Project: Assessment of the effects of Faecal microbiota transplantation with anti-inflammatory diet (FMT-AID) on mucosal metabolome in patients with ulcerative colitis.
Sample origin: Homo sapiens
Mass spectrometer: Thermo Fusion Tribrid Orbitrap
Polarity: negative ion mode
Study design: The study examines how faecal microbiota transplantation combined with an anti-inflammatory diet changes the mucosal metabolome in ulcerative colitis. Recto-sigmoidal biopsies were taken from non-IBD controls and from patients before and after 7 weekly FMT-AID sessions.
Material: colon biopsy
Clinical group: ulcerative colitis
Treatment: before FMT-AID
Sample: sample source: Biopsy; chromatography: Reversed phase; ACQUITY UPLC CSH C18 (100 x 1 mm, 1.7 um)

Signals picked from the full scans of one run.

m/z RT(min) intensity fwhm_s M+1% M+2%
455.9733 2.18 4.3e4 13 - -
367.9279 2.18 3.9e4 11 - -
231.0990 2.18 3.7e4 9 - -
405.9016 2.18 3.4e4 7 - -
332.0551 2.18 2.6e4 18 - -
409.0275 2.18 2.2e4 11 - -
369.0089 2.18 2.1e4 9 - -
370.9754 2.18 2.0e4 13 - -
207.9188 2.18 2.0e4 117 - -
347.0276 2.18 1.7e4 9 - -
303.9141 2.18 1.6e4 11 - -
304.1160 2.21 1.4e4 9 - -
400.0220 2.24 4.9e4 7 - -
227.9051 2.24 2.7e4 23 - -
229.9021 2.24 2.1e4 16 - -
204.9654 2.24 2.0e4 7 - -
591.1114 2.24 1.4e4 7 - -
250.9711 2.24 1.3e4 7 - -
214.0770 2.27 1.6e5 9 - -
229.0696 2.27 1.4e5 9 - -
232.9982 2.27 1.4e5 12 - -
259.9993 2.27 1.2e5 9 - -
297.9453 2.27 6.6e4 12 - -
239.0152 2.27 6.4e4 11 - -
181.9377 2.27 5.6e4 44 - -
191.9462 2.27 4.7e4 44 - -
222.9896 2.27 4.1e4 12 - -
243.9683 2.27 4.0e4 11 - -
203.9656 2.27 3.8e4 11 - -
239.9311 2.27 3.5e4 11 - -
157.9676 2.27 3.4e4 14 - -
150.0230 2.27 2.9e4 69 - -
300.9859 2.27 2.9e4 11 - -
373.0310 2.27 2.7e4 14 - -
350.0424 2.27 2.4e4 9 - -
318.0771 2.27 2.4e4 9 - -
253.9288 2.27 2.1e4 9 - -
183.9681 2.27 2.1e4 12 - -
203.9725 2.27 1.9e4 7 - -
307.0030 2.27 1.6e4 7 - -
315.9502 2.27 1.6e4 11 - -
273.8878 2.27 1.4e4 7 - -
188.0178 2.30 1.1e5 11 - -
237.9339 2.30 1.0e5 14 - -
401.0398 2.30 8.4e4 11 - -
287.0469 2.30 7.3e4 11 - -
160.9986 2.30 6.5e4 11 - -
264.9530 2.30 5.0e4 11 - -
418.1417 2.30 4.8e4 9 - -
374.1212 2.30 4.7e4 9 - -
222.9991 2.30 3.3e4 11 - -
299.0472 2.30 3.2e4 9 - -
245.9674 2.30 3.1e4 11 - -
201.0578 2.30 2.9e4 12 - -
175.0419 2.30 2.8e4 12 - -
191.0158 2.30 2.5e4 12 - -
241.0332 2.30 2.4e4 11 - -
159.9652 2.30 2.4e4 43 - -
331.0569 2.30 2.3e4 7 - -
245.1143 2.30 2.2e4 25 - -
217.0505 2.30 2.1e4 7 - -
178.0371 2.30 2.0e4 9 - -
147.0470 2.30 2.0e4 12 - -
217.0203 2.30 2.0e4 7 - -
242.9583 2.30 2.0e4 9 - -
418.0302 2.30 1.9e4 7 - -
162.9957 2.30 1.7e4 7 - -
219.0093 2.30 1.6e4 7 - -
460.0046 2.30 1.5e4 9 - -
469.0273 2.30 1.4e4 7 - -
216.0542 2.30 1.3e4 7 - -
363.1079 2.33 1.0e5 14 - -
412.0617 2.33 7.3e4 14 19 -
443.0141 2.33 7.1e4 16 - -
103.0417 2.33 6.2e4 9 - -
161.9136 2.33 6.2e4 41 - -
186.9628 2.33 5.1e4 14 - -
103.0420 2.33 3.9e4 9 - -
365.1033 2.33 3.8e4 12 - -
491.1946 2.33 3.7e4 11 - -
103.0377 2.33 3.4e4 12 - -
238.9129 2.33 3.4e4 63 - -
412.0711 2.33 3.1e4 12 - -
157.9312 2.33 1.9e4 21 - -
344.0058 2.33 1.7e4 12 - -
511.0014 2.33 1.7e4 14 - -
423.0959 2.33 1.7e4 9 - -
194.9274 2.33 1.5e4 95 - -
394.9599 2.33 1.5e4 10 - -
414.9285 2.33 1.4e4 9 - -
226.9276 2.33 1.3e4 14 - -
276.0179 2.36 2.1e5 16 - -
88.0403 2.36 2.0e5 14 - -
406.1052 2.36 1.6e5 12 14 -
189.0405 2.36 1.3e5 16 - -
360.0996 2.36 8.5e4 12 - -
278.0184 2.36 7.6e4 25 - -
201.9062 2.36 5.5e4 50 - -
213.0100 2.36 4.6e4 12 - -
336.0608 2.36 4.5e4 28 - -
326.9816 2.36 3.4e4 18 - -
280.0139 2.36 3.2e4 19 - -
474.0926 2.36 2.7e4 12 - -
319.0365 2.36 2.4e4 14 - -
177.0211 2.36 2.3e4 79 - -
431.0953 2.36 2.1e4 11 - -
432.0300 2.36 2.1e4 11 - -
408.0069 2.36 1.8e4 36 - -
428.0871 2.36 1.8e4 7 - -
260.0456 2.36 1.8e4 14 - -
264.9815 2.36 1.7e4 10 - -
198.0748 2.36 1.7e4 9 - -
522.9959 2.36 1.5e4 9 - -
128.0716 2.36 1.5e4 12 - -
104.9280 2.36 1.4e4 19 - -
380.0981 2.36 1.3e4 7 - -
266.0263 2.36 1.3e4 10 - -
386.0249 2.36 1.2e4 7 - -
319.0000 2.36 1.2e4 11 - -
275.0105 2.39 1.8e5 18 - -
321.0158 2.39 1.5e5 16 11 -
198.0384 2.39 1.2e5 16 - -
129.9757 2.39 1.2e5 46 - -
147.0298 2.39 6.0e4 23 - -
152.9862 2.39 5.7e4 75 - -
271.0576 2.39 5.2e4 58 - -
326.9724 2.39 5.0e4 19 - -
215.0287 2.39 5.0e4 10 - -
370.9983 2.39 3.6e4 14 - -
317.0213 2.39 3.2e4 16 - -
231.0201 2.39 2.9e4 18 - -
265.9892 2.39 2.6e4 12 - -
360.0632 2.39 2.3e4 7 - -
188.0097 2.39 2.1e4 14 - -
346.9408 2.39 2.0e4 16 - -
217.0831 2.39 1.8e4 10 - -
161.0090 2.39 1.8e4 35 - -
292.0005 2.39 1.7e4 9 - -
250.0006 2.39 1.7e4 12 - -
456.9909 2.39 1.3e4 7 - -
389.0035 2.42 2.7e4 17 - -
327.0103 2.42 2.5e4 121 - -
346.0060 2.42 1.5e4 10 - -
199.9813 2.45 7.1e4 31 - -
152.0231 2.45 3.1e4 12 - -
229.9764 2.45 3.1e4 14 - -
174.0772 2.45 2.4e4 14 - -
342.9978 2.45 1.5e4 12 - -
115.0208 2.45 1.4e4 16 - -
91.0285 2.45 1.3e4 101 - -
212.9737 2.48 2.4e4 10 - -
303.0601 2.48 2.3e4 9 - -
236.0039 2.48 2.2e4 9 - -
103.0036 2.48 1.9e4 59 - -
187.0022 2.48 1.9e4 19 - -
182.9911 2.51 1.7e5 36 - -
357.9247 2.51 5.9e4 26 - -
250.9517 2.51 5.7e4 12 - -
219.0137 2.51 5.2e4 14 - -
199.8050 2.51 4.8e4 31 - -
274.9733 2.51 2.8e4 30 - -
224.9214 2.51 2.3e4 92 - -
234.9627 2.51 2.0e4 33 - -
151.0226 2.51 1.6e4 12 - -
189.8580 2.51 1.5e4 95 - -
197.8079 2.54 1.1e5 31 - -
195.8108 2.54 7.5e4 33 - -
153.8685 2.54 5.8e4 47 - -
214.9289 2.54 3.4e4 36 - -
576.1062 2.54 3.3e4 47 - -
139.0164 2.54 3.3e4 17 - -
277.9369 2.54 2.9e4 29 - -
179.9093 2.54 1.6e4 76 - -
389.8625 2.54 1.3e4 12 - -
434.8599 2.54 1.3e4 12 - -
497.1027 2.54 1.3e4 47 - -
323.0179 2.54 1.2e4 26 - -
254.9217 2.54 1.2e4 16 - -
187.8609 2.56 2.7e4 103 - -
250.9788 2.56 2.1e4 42 - -
277.8426 2.56 2.1e4 17 - -
234.9531 2.56 2.0e4 31 - -
212.9807 2.56 1.9e4 35 - -
275.8454 2.56 1.8e4 19 - -
104.0207 2.56 1.6e4 56 - -
380.9877 2.56 1.6e4 71 - -
252.9970 2.56 1.3e4 9 - -
554.1241 2.59 2.2e5 45 20 7
305.9320 2.59 4.0e4 29 - -
172.9622 2.59 3.4e4 36 - -
233.9030 2.59 2.2e4 24 - -
370.9172 2.59 2.1e4 62 - -
263.8525 2.59 2.1e4 80 - -
263.0710 2.59 1.6e4 14 - -
137.8989 2.59 1.6e4 80 - -
335.8570 2.59 1.4e4 21 - -
607.0361 2.59 1.3e4 12 - -
209.8338 2.59 1.3e4 19 - -
164.9569 2.62 1.1e5 113 - -
422.9545 2.62 3.1e4 77 - -
